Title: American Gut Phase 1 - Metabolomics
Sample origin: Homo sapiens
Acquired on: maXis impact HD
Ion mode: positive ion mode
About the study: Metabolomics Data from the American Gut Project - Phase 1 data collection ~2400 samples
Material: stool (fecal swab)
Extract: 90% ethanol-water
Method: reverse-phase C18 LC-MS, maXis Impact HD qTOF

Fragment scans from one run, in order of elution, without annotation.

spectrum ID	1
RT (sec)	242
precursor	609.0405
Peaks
133.0848[100.0]
177.1096[66.9]
180.1002[54.5]
199.1254[31.1]
295.6913[23.4]
606.0520[19.7]
127.0132[18.4]
144.0692[18.1]
261.1274[17.4]
221.1361[16.1]
606.3251[16.1]
126.0911[15.4]
308.1905[15.1]
486.2670[15.1]
203.1085[14.1]
265.1607[13.4]
303.1668[13.0]
330.8808[13.0]
//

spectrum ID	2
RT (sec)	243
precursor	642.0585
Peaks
133.0842[100.0]
89.0587[72.2]
177.1084[62.4]
221.1392[25.1]
215.1248[21.4]
265.1690[20.7]
640.4200[18.6]
102.0699[18.3]
634.9802[17.6]
144.0749[17.3]
243.1453[15.9]
234.1344[14.6]
317.7043[14.6]
290.1088[13.2]
541.0087[13.2]
166.0860[12.9]
485.2764[12.5]
336.8916[11.9]
//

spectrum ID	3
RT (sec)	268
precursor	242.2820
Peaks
242.2827[100.0]
142.1568[21.7]
154.0910[8.5]
184.2093[6.7]
186.2176[6.7]
223.1131[5.7]
137.1064[5.4]
200.0748[4.7]
//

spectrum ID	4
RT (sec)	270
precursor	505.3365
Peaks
505.3320[100.0]
487.3177[12.5]
503.2874[11.5]
214.8394[10.8]
415.2675[9.8]
466.3069[9.6]
265.8839[8.8]
99.9889[8.3]
503.3136[8.3]
289.2215[8.1]
321.0949[7.8]
403.1965[7.6]
83.0480[7.4]
143.0823[7.1]
178.0929[6.6]
465.1808[6.1]
502.2809[6.1]
150.0891[5.9]
//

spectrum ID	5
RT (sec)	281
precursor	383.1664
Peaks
383.1638[100.0]
381.1860[33.5]
263.1216[12.3]
323.1504[10.3]
145.0894[6.8]
137.1416[6.3]
367.2254[6.2]
335.3009[5.5]
93.0685[5.3]
381.3153[5.3]
185.1575[5.2]
312.8586[5.0]
276.1878[4.8]
381.0794[4.8]
149.0106[4.7]
165.1169[4.7]
301.1636[4.7]
321.1707[4.5]
//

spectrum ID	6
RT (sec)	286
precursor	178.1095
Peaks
119.0464[100.0]
150.1399[82.6]
91.0522[60.8]
149.0244[58.7]
160.0409[37.0]
//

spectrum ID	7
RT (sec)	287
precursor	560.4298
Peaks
541.3934[100.0]
558.4250[88.0]
117.0907[38.9]
233.1730[34.9]
175.1281[30.0]
542.3920[17.7]
349.2560[16.0]
495.2208[12.9]
558.2917[12.9]
118.0922[12.3]
146.0829[11.7]
177.1091[11.7]
185.0414[11.1]
166.0854[10.3]
111.0816[10.0]
512.7197[9.7]
509.2741[9.1]
198.1407[8.9]
//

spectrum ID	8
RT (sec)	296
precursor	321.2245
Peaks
171.1369[100.0]
172.1386[15.0]
187.1495[9.1]
123.1133[7.5]
153.0870[7.0]
113.0222[6.7]
261.1412[6.7]
113.0950[6.4]
210.9356[6.4]
257.1385[6.4]
245.0649[5.6]
276.0922[5.6]
319.2547[5.1]
240.9752[4.6]
241.1772[4.6]
243.8805[4.6]
319.3000[4.6]
228.9082[4.3]
//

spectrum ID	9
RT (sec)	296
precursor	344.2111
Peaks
344.2118[100.0]
340.8669[12.9]
98.9722[12.1]
286.1337[11.2]
287.0753[11.2]
298.2477[10.8]
205.0652[10.4]
255.1252[9.6]
257.1899[8.8]
308.0954[8.8]
325.2548[8.8]
143.1028[8.4]
223.0753[8.4]
293.2101[8.4]
301.1859[8.4]
//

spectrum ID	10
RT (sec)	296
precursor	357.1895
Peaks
357.1843[100.0]
355.2478[17.9]
247.0866[10.7]
109.0990[10.4]
241.1799[10.4]
185.0302[8.5]
277.0073[8.5]
315.1574[8.5]
171.0204[7.5]
321.2219[7.5]
259.0925[7.2]
281.1693[7.2]
225.0123[6.8]
189.0408[6.2]
339.2254[5.9]
251.1077[5.5]
355.1953[5.2]
//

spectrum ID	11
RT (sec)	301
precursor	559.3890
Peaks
171.1368[100.0]
541.3572[16.9]
559.3867[12.6]
172.1396[10.2]
89.0583[4.2]
542.3574[4.0]
177.1113[2.8]
133.0841[2.6]
//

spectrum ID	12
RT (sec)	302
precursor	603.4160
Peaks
171.1361[100.0]
172.1397[15.2]
603.4173[13.0]
585.3868[12.9]
133.0831[9.8]
89.0584[6.0]
177.1122[5.0]
586.3874[4.0]
//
